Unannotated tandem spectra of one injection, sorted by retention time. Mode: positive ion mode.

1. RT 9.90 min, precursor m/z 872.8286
<mzs>226.950 305.169 362.925 430.913 431.913 437.183 446.886 474.928 498.899 514.962 530.525 566.885 584.876 587.564 589.558 596.951 598.863 658.624 668.874 669.903 719.854 720.943 732.860 736.855 739.410 744.848 771.877 804.818</mzs>
<intensities>999 141 165 350 151 151 131 155 286 135 145 205 138 172 148 168 151 192 155 138 172 135 198 138 155 155 135 172</intensities>

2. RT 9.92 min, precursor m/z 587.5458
<mzs>135.048 158.960 164.919 197.973 198.954 200.952 202.986 209.082 218.086 226.952 248.884 249.163 265.961 277.141 305.169 318.146 318.207 318.867 336.219 336.923 337.926 381.290 434.903 481.402 518.236 540.895 585.341 587.550</mzs>
<intensities>95 120 89 81 102 213 80 78 81 325 97 70 125 91 80 78 75 72 69 147 97 73 69 70 73 78 78 999</intensities>

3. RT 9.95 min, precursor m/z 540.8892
<mzs>90.981 107.968 129.989 135.002 158.965 173.079 174.947 199.972 200.953 203.860 226.950 232.935 242.931 249.157 252.890 265.961 268.933 271.980 287.166 298.156 299.163 310.918 337.948 371.175 446.964 538.598 539.314 539.360</mzs>
<intensities>67 75 186 84 173 86 71 91 999 48 129 90 87 64 73 62 46 74 64 78 65 64 45 44 54 44 71 52</intensities>

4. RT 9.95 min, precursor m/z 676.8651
<mzs>51.942 158.963 197.987 200.953 201.967 226.956 243.942 265.965 316.045 336.927 378.908 381.297 401.957 404.918 405.923 430.908 437.181 447.908 472.905 513.242 515.909 539.102 540.897 559.159 583.903 606.440 674.368 674.660</mzs>
<intensities>199 181 129 281 139 328 127 199 127 999 154 114 179 405 221 152 139 164 365 114 147 124 127 129 124 144 154 124</intensities>

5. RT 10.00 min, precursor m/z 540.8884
<mzs>129.987 132.968 132.991 136.114 148.931 150.133 158.967 197.977 200.053 200.953 200.992 226.947 264.263 265.966 266.965 270.982 300.320 317.210 320.878 362.921 366.911 382.299 407.283 412.250 414.289 516.352 538.592 539.382</mzs>
<intensities>172 134 142 120 140 120 150 172 107 999 235 230 167 170 145 123 120 104 156 110 126 101 142 167 131 99 123 186</intensities>

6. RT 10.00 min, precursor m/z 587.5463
<mzs>107.965 158.964 200.953 226.951 227.957 242.935 307.195 315.093 315.118 336.937 347.007 354.885 359.217 362.918 375.288 381.140 385.180 386.188 395.315 401.979 437.189 458.873 518.339 549.351 554.377 584.464 585.398 587.550</mzs>
<intensities>78 284 136 163 93 75 105 85 96 94 96 78 78 99 72 99 73 73 91 88 75 93 83 86 85 93 99 999</intensities>

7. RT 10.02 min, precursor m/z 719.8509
<mzs>158.964 171.109 175.953 211.088 226.948 227.964 242.927 243.946 244.945 265.963 294.940 308.895 336.924 353.909 362.923 365.923 382.309 393.299 398.231 398.330 407.349 429.246 431.930 446.885 499.335 540.943 599.871 660.551</mzs>
<intensities>395 117 147 137 999 130 315 215 115 112 210 135 180 117 549 110 122 117 112 145 140 115 135 207 112 130 122 120</intensities>

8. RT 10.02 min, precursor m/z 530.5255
<mzs>106.952 144.923 158.962 200.946 221.105 226.950 260.201 264.158 294.938 307.145 309.973 326.899 328.890 335.222 336.940 362.919 362.956 362.986 363.919 388.843 393.195 393.297 430.915 458.330 463.362 489.969 513.238 530.527</mzs>
<intensities>87 106 179 236 87 841 90 90 92 116 81 75 73 77 98 268 98 87 195 88 96 79 283 87 90 85 88 999</intensities>

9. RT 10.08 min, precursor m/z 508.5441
<mzs>158.963 174.941 201.954 216.920 219.816 226.952 238.912 243.241 246.221 265.957 270.307 282.165 285.279 301.203 321.251 373.215 389.165 399.189 427.302 445.700 463.372 466.100 469.341 475.319 504.543 505.276 505.361 508.544</mzs>
<intensities>88 140 107 64 55 161 107 109 88 76 66 76 95 69 97 140 66 64 90 93 69 59 74 116 81 64 57 999</intensities>

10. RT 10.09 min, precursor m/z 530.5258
<mzs>137.128 140.134 158.962 190.923 200.946 216.914 218.926 226.949 227.958 237.119 250.260 258.915 303.934 310.913 326.106 329.125 342.277 362.930 377.244 445.368 465.258 473.429 482.395 507.834 527.434 527.466 528.409 530.530</mzs>
<intensities>175 134 999 141 72 155 124 669 130 203 172 206 117 82 124 158 161 96 103 120 110 79 86 168 137 76 165 429</intensities>

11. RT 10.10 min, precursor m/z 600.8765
<mzs>158.963 190.014 200.949 226.951 227.954 228.953 259.922 260.914 276.937 307.131 326.904 336.930 351.197 362.928 377.116 404.923 430.910 449.169 466.960 488.917 498.906 505.071 523.438 566.911 567.877 570.940 598.396 598.471</mzs>
<intensities>346 152 249 999 197 131 161 161 161 134 155 158 191 538 216 155 352 185 170 176 146 131 140 137 194 146 158 234</intensities>

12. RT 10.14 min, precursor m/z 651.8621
<mzs>131.088 158.963 175.951 200.950 226.953 227.944 242.924 243.943 294.936 305.005 310.939 312.967 337.929 352.904 362.918 378.890 378.929 379.913 379.927 381.218 393.303 401.153 404.916 462.879 463.202 472.903 514.919 586.484</mzs>
<intensities>144 371 146 344 999 133 271 162 133 187 173 119 146 119 200 130 160 122 214 133 138 138 125 260 125 138 157 130</intensities>

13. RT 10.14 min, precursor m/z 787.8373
<mzs>158.957 226.950 227.940 243.940 244.940 265.962 278.158 311.923 362.924 378.914 397.125 404.898 404.927 430.901 435.115 446.899 465.311 472.910 508.253 515.875 528.918 537.909 540.876 547.040 589.319 651.297 676.854 732.917</mzs>
<intensities>116 999 118 195 121 225 107 221 218 304 132 146 121 200 116 160 107 109 123 125 132 114 107 112 132 118 114 125</intensities>

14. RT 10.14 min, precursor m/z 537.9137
<mzs>106.956 128.953 129.991 158.963 197.985 200.952 221.106 226.946 230.928 242.944 248.083 265.969 269.304 282.159 282.290 305.210 309.214 333.128 374.883 395.925 396.289 437.222 469.338 480.319 534.549 534.830 535.313 536.220</mzs>
<intensities>134 103 211 179 116 999 105 169 95 129 177 124 161 145 132 116 90 163 105 153 174 95 105 134 132 127 129 132</intensities>

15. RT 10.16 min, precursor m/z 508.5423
<mzs>107.973 137.914 158.965 180.106 181.091 182.943 184.892 200.953 226.950 231.935 239.953 243.934 245.117 252.971 282.319 294.939 371.184 389.860 405.368 437.200 460.373 469.333 469.367 503.373 505.089 506.284 506.404 508.543</mzs>
<intensities>72 34 68 36 64 108 86 120 204 80 42 38 100 108 72 76 120 60 74 64 54 74 132 60 54 60 74 999</intensities>

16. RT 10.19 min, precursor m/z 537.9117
<mzs>129.983 142.940 158.963 182.085 197.977 200.951 226.948 230.925 233.079 239.956 256.258 265.963 270.277 298.305 305.240 315.131 329.168 336.922 343.227 369.889 381.170 403.307 469.332 471.801 472.065 477.255 518.409 535.313</mzs>
<intensities>324 214 204 195 182 999 156 146 136 156 195 367 140 136 130 185 204 126 146 152 130 172 188 227 169 159 156 165</intensities>

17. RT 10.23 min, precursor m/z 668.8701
<mzs>90.979 136.109 157.081 158.965 200.958 226.950 227.951 228.952 294.934 311.098 333.947 336.933 362.927 420.891 430.913 453.264 453.302 462.878 465.214 498.904 542.981 566.903 610.844 629.339 634.855 634.888 634.928 635.878</mzs>
<intensities>135 161 129 155 217 999 126 144 202 205 141 305 293 123 199 149 138 158 129 319 120 249 126 144 129 138 120 161</intensities>

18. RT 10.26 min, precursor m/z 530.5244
<mzs>105.000 111.119 158.961 175.071 177.023 189.087 200.955 201.987 213.075 216.933 225.876 226.952 230.928 231.131 266.966 273.188 294.930 345.215 362.856 362.931 393.040 393.302 430.912 453.171 482.211 522.290 527.296 530.530</mzs>
<intensities>135 180 215 148 135 140 197 154 110 129 118 568 137 132 129 145 110 323 129 471 121 116 140 116 124 110 132 999</intensities>

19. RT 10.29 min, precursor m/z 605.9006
<mzs>129.987 132.986 142.938 158.964 181.081 197.974 198.951 200.954 226.951 228.972 243.947 249.116 265.962 267.961 268.945 294.940 317.259 336.926 362.234 362.930 365.122 366.904 378.915 395.921 430.936 468.007 511.147 576.376</mzs>
<intensities>182 158 161 454 155 252 129 999 618 161 129 229 697 126 126 146 164 407 123 267 126 135 141 164 176 170 164 126</intensities>

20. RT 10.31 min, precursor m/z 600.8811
<mzs>158.962 160.966 200.944 226.949 242.920 260.925 266.978 294.939 330.261 336.924 362.260 362.926 364.989 365.118 385.000 401.943 430.909 434.347 447.906 498.915 499.894 532.582 566.903 567.898 568.894 571.898 587.027 598.469</mzs>
<intensities>115 121 88 999 107 92 90 181 146 125 88 493 90 95 86 101 576 90 130 132 103 113 95 142 88 99 101 134</intensities>

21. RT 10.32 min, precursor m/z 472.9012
<mzs>129.987 131.926 135.006 158.967 173.086 197.973 200.953 201.958 221.973 226.951 242.918 265.965 267.059 268.844 268.955 270.975 271.136 273.942 294.926 336.924 378.924 404.312 407.134 408.283 450.335 470.343 471.299 471.351</mzs>
<intensities>130 95 132 116 161 278 999 145 114 222 137 119 140 100 119 130 100 108 95 119 61 108 122 103 77 137 108 98</intensities>

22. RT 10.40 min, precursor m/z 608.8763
<mzs>158.961 195.095 200.949 226.948 237.152 243.921 243.946 265.960 266.970 268.937 270.982 294.937 307.162 314.993 334.956 336.042 336.927 337.932 338.924 339.187 362.946 375.937 401.935 404.909 409.034 431.912 472.881 606.888</mzs>
<intensities>203 117 554 539 102 102 117 385 136 117 107 219 119 134 117 100 999 173 113 100 100 121 148 247 107 107 134 100</intensities>

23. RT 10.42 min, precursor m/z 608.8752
<mzs>129.986 130.150 132.985 158.961 159.967 164.928 197.970 198.950 200.953 202.953 221.981 226.952 242.917 243.943 270.975 305.097 311.931 324.183 336.927 342.203 362.934 378.915 404.899 426.176 450.722 544.550 605.441 605.490</mzs>
<intensities>241 129 119 249 122 149 129 117 999 137 132 569 139 114 157 114 124 142 574 119 129 132 127 112 144 114 132 122</intensities>

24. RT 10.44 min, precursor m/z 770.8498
<mzs>158.963 205.046 226.952 227.964 228.075 228.960 265.967 269.203 294.942 294.991 298.911 362.926 362.979 363.934 364.923 373.278 391.919 405.224 430.914 431.923 447.905 453.169 498.907 567.868 611.894 646.501 702.591 727.715</mzs>
<intensities>161 47 999 67 56 137 43 45 135 42 56 439 62 86 91 43 47 45 321 85 53 42 159 42 61 44 47 43</intensities>

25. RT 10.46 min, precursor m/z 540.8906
<mzs>121.072 129.987 132.988 133.991 135.001 142.936 142.966 158.965 160.945 197.975 198.952 200.953 201.955 208.943 216.923 226.952 265.967 268.938 272.921 291.895 294.933 298.900 362.937 385.140 449.288 472.347 503.328 510.313</mzs>
<intensities>115 332 156 188 128 185 172 393 182 109 172 999 121 140 163 243 140 150 198 144 163 147 188 121 137 172 160 179</intensities>

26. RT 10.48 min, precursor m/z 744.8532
<mzs>158.964 163.045 226.954 243.940 263.125 265.969 300.900 336.926 360.254 362.924 363.939 404.914 413.264 418.312 430.914 469.915 472.900 480.553 515.880 537.298 537.915 540.882 542.922 606.883 608.873 676.883 677.280 678.430</mzs>
<intensities>196 186 999 190 186 548 231 444 165 248 155 265 214 155 386 262 740 190 165 183 172 265 162 158 190 279 169 190</intensities>

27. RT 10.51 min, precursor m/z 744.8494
<mzs>158.969 160.965 200.960 226.949 265.953 265.963 294.946 336.928 336.977 362.931 401.941 404.913 418.385 430.912 431.922 469.916 470.946 472.900 511.930 537.905 540.882 541.888 560.846 582.875 605.887 673.891 719.859 742.547</mzs>
<intensities>165 147 185 780 314 165 174 999 147 299 341 497 185 308 242 233 182 502 170 218 326 174 153 161 155 153 203 197</intensities>

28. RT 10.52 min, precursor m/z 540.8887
<mzs>129.987 134.997 158.963 197.972 198.978 200.950 201.951 217.853 226.948 243.942 265.957 268.948 270.982 271.004 275.135 283.289 294.205 294.929 306.957 358.123 362.945 392.947 456.483 465.271 471.350 497.385 539.329 539.362</mzs>
<intensities>306 130 228 83 100 999 119 97 104 157 294 95 176 133 116 140 85 88 112 81 83 90 71 76 85 133 114 83</intensities>

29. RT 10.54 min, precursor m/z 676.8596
<mzs>158.959 202.960 226.950 227.955 228.960 238.984 242.925 244.918 245.931 265.958 266.975 270.979 294.940 335.952 336.926 362.919 367.895 372.966 404.912 409.285 437.344 443.259 472.904 538.952 541.473 545.072 563.811 582.877</mzs>
<intensities>196 166 622 184 145 157 210 196 148 210 193 163 148 163 999 210 154 154 519 157 166 145 471 166 157 154 172 145</intensities>

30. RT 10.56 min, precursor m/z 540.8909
<mzs>129.987 156.961 158.964 173.081 175.031 184.985 198.979 200.952 226.959 230.922 265.965 267.160 269.079 298.912 336.825 336.931 366.908 473.435 476.406 497.280 498.275 502.497 538.255 539.327</mzs>
<intensities>324 72 69 169 192 141 138 999 89 169 109 192 135 72 95 164 63 83 166 155 98 123 106 63</intensities>

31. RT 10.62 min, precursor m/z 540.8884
<mzs>129.989 132.987 135.006 158.959 189.048 197.978 200.951 201.963 215.092 226.951 242.932 243.951 264.117 265.961 269.060 294.933 310.946 336.920 378.913 395.216 411.237 427.168 430.920 475.333 498.266 502.493 517.352 521.316</mzs>
<intensities>286 108 108 195 91 126 999 97 67 505 81 120 100 136 73 73 114 95 75 75 100 79 67 93 122 104 102 156</intensities>

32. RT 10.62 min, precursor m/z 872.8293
<mzs>158.969 200.955 226.952 227.963 228.961 362.928 393.300 394.299 430.918 431.916 446.862 469.934 498.904 504.844 556.878 566.909 567.888 582.868 600.856 650.846 666.881 702.872 702.982 719.830 741.867 770.823 802.826 838.827</mzs>
<intensities>199 158 999 158 171 484 209 209 683 130 123 126 275 164 133 142 161 130 158 130 171 281 142 177 180 171 139 174</intensities>

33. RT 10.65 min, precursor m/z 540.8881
<mzs>129.991 130.860 158.963 174.957 197.976 200.952 226.066 226.881 226.947 227.961 265.968 271.166 310.931 336.920 361.181 362.942 425.257 492.140 505.779 539.286 539.326</mzs>
<intensities>154 188 157 148 108 999 54 85 239 148 216 108 97 145 117 65 131 100 148 105 91</intensities>

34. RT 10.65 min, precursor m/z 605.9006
<mzs>90.979 129.990 158.960 159.965 194.083 197.975 200.951 201.955 218.918 226.950 230.921 235.120 237.988 255.072 264.920 265.959 266.964 280.130 322.248 334.240 352.904 369.190 379.932 394.243 401.934 404.921 549.822 603.427</mzs>
<intensities>110 306 244 104 104 106 999 157 99 647 108 97 106 129 115 175 117 106 97 108 94 110 136 145 94 117 127 124</intensities>

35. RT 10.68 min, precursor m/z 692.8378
<mzs>129.991 135.057 158.965 166.042 200.944 216.919 218.917 226.951 227.963 242.937 246.114 265.139 318.059 336.921 352.901 354.887 366.890 416.872 420.949 421.905 422.887 451.893 472.900 501.556 572.781 634.792 647.491 650.487</mzs>
<intensities>132 132 126 134 204 230 157 999 121 119 168 168 142 400 235 183 132 132 126 126 124 163 292 126 137 147 121 129</intensities>

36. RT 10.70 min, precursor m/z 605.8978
<mzs>90.977 129.986 142.940 158.962 197.980 200.952 201.200 201.949 226.953 240.064 242.928 265.962 266.980 320.221 335.051 336.942 353.094 391.170 394.329 403.951 434.885 445.995 463.145 467.231 490.855 536.514 541.018 603.414</mzs>
<intensities>133 415 133 230 104 999 136 130 673 112 206 227 136 112 125 227 130 130 130 107 125 107 143 117 149 110 141 214</intensities>

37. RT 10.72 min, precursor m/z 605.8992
<mzs>129.986 158.966 197.974 198.009 200.952 226.951 228.949 239.067 239.958 251.115 264.186 265.961 292.199 305.955 336.930 337.202 353.100 366.897 378.980 404.930 405.202 421.275 429.261 435.884 488.950 489.263 537.316 584.816</mzs>
<intensities>143 676 271 118 999 599 102 133 149 166 141 584 149 136 284 120 105 138 136 202 108 105 151 118 115 120 125 164</intensities>

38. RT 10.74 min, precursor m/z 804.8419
<mzs>158.967 226.951 229.961 294.943 325.160 362.925 363.935 412.428 430.921 431.909 432.915 462.953 469.925 498.435 498.909 499.911 505.180 534.200 537.910 566.902 567.936 666.829 686.897 702.859 718.843 735.614 770.882 801.564</mzs>
<intensities>161 999 200 355 146 328 170 188 301 295 158 125 131 121 455 149 197 182 128 125 125 170 146 194 158 155 125 140</intensities>

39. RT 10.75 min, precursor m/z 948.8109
<mzs>226.954 227.948 265.957 284.917 362.930 430.912 432.921 472.904 474.930 498.912 538.915 540.889 542.956 556.874 566.878 605.458 605.896 608.877 618.941 673.871 676.868 685.474 703.880 741.875 742.208 744.856 745.938 809.866</mzs>
<intensities>999 181 150 156 204 153 159 248 216 207 153 239 165 162 197 165 270 337 220 242 369 207 153 159 159 165 197 162</intensities>

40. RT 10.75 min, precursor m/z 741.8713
<mzs>158.966 197.978 200.951 226.949 242.929 244.928 265.962 268.939 277.097 333.948 334.947 336.928 352.897 385.227 393.304 404.916 420.882 430.919 441.017 446.934 463.193 472.897 511.907 525.277 547.520 583.892 604.494 624.807</mzs>
<intensities>644 176 561 999 303 210 840 141 186 148 220 413 148 152 158 417 186 176 169 169 145 279 152 162 152 169 207 179</intensities>

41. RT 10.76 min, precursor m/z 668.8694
<mzs>158.963 226.949 227.957 257.984 293.198 294.934 349.208 362.926 362.990 364.945 367.100 394.906 396.842 396.871 404.154 427.318 430.910 431.911 463.902 498.894 500.910 502.912 566.881 567.895 597.159 598.268 603.566 634.842</mzs>
<intensities>101 999 71 92 68 219 57 240 73 64 70 62 63 68 66 57 293 119 66 98 76 55 61 58 67 63 67 98</intensities>

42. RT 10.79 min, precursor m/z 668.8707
<mzs>158.964 176.985 226.951 227.950 228.953 230.069 244.924 294.935 310.187 362.932 362.979 363.930 367.429 394.891 397.981 413.248 417.909 430.921 433.894 434.898 437.200 466.208 498.904 500.898 540.893 566.899 567.910 647.659</mzs>
<intensities>280 94 999 91 71 67 84 161 85 229 65 101 71 74 96 98 68 221 73 71 74 68 279 73 68 200 71 67</intensities>

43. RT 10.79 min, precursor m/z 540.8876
<mzs>90.977 129.987 132.990 135.004 158.961 159.967 184.884 197.975 198.981 200.951 200.978 226.953 243.939 248.945 265.968 271.260 273.184 277.180 295.938 336.923 337.062 362.922 377.229 441.287 453.202 493.270 533.384 538.387</mzs>
<intensities>124 127 178 193 305 202 166 87 85 999 223 199 178 166 187 87 112 145 127 63 63 160 157 178 85 81 91 133</intensities>

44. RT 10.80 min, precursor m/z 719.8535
<mzs>137.917 158.965 200.950 226.952 228.959 242.924 243.941 244.970 265.959 294.934 311.004 312.910 334.979 336.936 362.929 378.904 424.190 430.916 447.903 469.926 472.894 498.918 530.873 532.879 537.930 540.893 562.842 585.510</mzs>
<intensities>146 149 211 999 149 172 619 169 169 185 195 159 182 204 425 204 149 357 334 198 357 149 156 162 191 182 159 156</intensities>

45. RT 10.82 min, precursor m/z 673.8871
<mzs>129.988 158.965 159.118 200.950 226.950 237.160 265.962 266.957 270.989 294.937 298.915 302.172 302.968 333.959 336.924 337.932 362.927 379.905 404.911 430.916 434.898 435.887 438.192 469.955 502.869 626.309 644.161 651.886</mzs>
<intensities>175 338 219 621 999 159 563 159 219 169 199 162 192 179 658 206 219 165 287 462 172 179 230 142 145 159 145 142</intensities>

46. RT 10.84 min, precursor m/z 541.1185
<mzs>108.958 132.988 135.002 141.012 153.088 158.967 159.072 175.951 187.033 189.050 197.969 200.952 201.954 203.118 225.079 226.951 243.953 266.961 310.931 373.874 403.071 407.294 439.333 446.903 471.236 506.858 539.326 541.117</mzs>
<intensities>157 122 100 142 162 137 140 113 108 118 132 999 110 113 166 233 174 118 95 86 130 91 142 100 120 105 95 632</intensities>

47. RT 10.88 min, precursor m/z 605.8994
<mzs>129.985 130.994 158.966 197.972 200.951 226.949 227.958 242.922 265.023 265.962 268.296 294.943 301.200 301.908 308.259 336.930 338.210 378.920 388.867 399.162 430.927 437.309 446.899 469.277 510.894 535.363 602.611 603.413</mzs>
<intensities>115 142 214 106 559 420 140 130 135 999 150 189 125 106 101 270 120 110 187 125 101 167 103 145 118 113 106 110</intensities>

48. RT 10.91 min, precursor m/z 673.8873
<mzs>129.990 142.942 158.962 197.968 200.952 226.951 227.949 230.964 243.938 265.961 268.940 268.968 269.004 270.969 273.902 315.129 336.925 362.929 367.144 379.064 404.904 430.911 446.917 450.314 535.317 590.827 671.552 671.583</mzs>
<intensities>168 212 311 165 971 999 140 202 187 258 342 190 152 149 128 146 638 143 131 184 156 212 146 152 171 168 152 131</intensities>

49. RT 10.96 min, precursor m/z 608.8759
<mzs>122.925 129.989 178.062 200.951 226.950 228.954 265.967 266.029 266.964 294.947 311.954 333.957 336.926 362.923 363.921 378.944 393.292 401.926 404.921 405.931 413.269 433.933 519.895 566.888 570.880 579.896 584.898 606.445</mzs>
<intensities>197 224 177 896 648 154 398 184 197 170 214 140 999 210 184 154 150 338 404 140 160 207 157 160 157 157 147 170</intensities>

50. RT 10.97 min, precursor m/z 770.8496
<mzs>158.964 197.084 226.952 227.966 249.158 265.962 266.969 294.942 295.106 295.942 320.887 336.925 362.928 363.941 363.999 364.931 378.931 430.917 431.917 432.936 472.900 498.916 500.928 566.884 568.897 634.936 702.865 708.828</mzs>
<intensities>83 35 999 63 27 40 25 147 24 42 30 31 385 66 26 50 25 424 63 26 29 73 26 65 28 31 28 24</intensities>

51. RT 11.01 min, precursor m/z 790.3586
<mzs>226.953 265.955 288.104 294.944 309.204 362.981 379.922 381.308 430.910 447.899 472.910 493.184 499.907 514.894 515.897 566.903 583.879 584.874 634.911 635.886 676.874 678.993 693.837 702.855 719.895 721.471 736.840 788.714</mzs>
<intensities>999 281 166 157 136 154 154 145 457 151 291 160 130 351 215 170 130 142 160 166 224 133 160 148 133 154 133 164</intensities>

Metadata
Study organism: Scleractinia
Instrument: maXis
Preparation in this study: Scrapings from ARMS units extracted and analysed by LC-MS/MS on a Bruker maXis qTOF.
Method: maXis qTOF LC-MS
Setting: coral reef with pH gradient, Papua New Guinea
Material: ARMS unit scrapings
Project: Papua New Guinea pH gradient ARMS
Keywords: marine, coral, ARMS
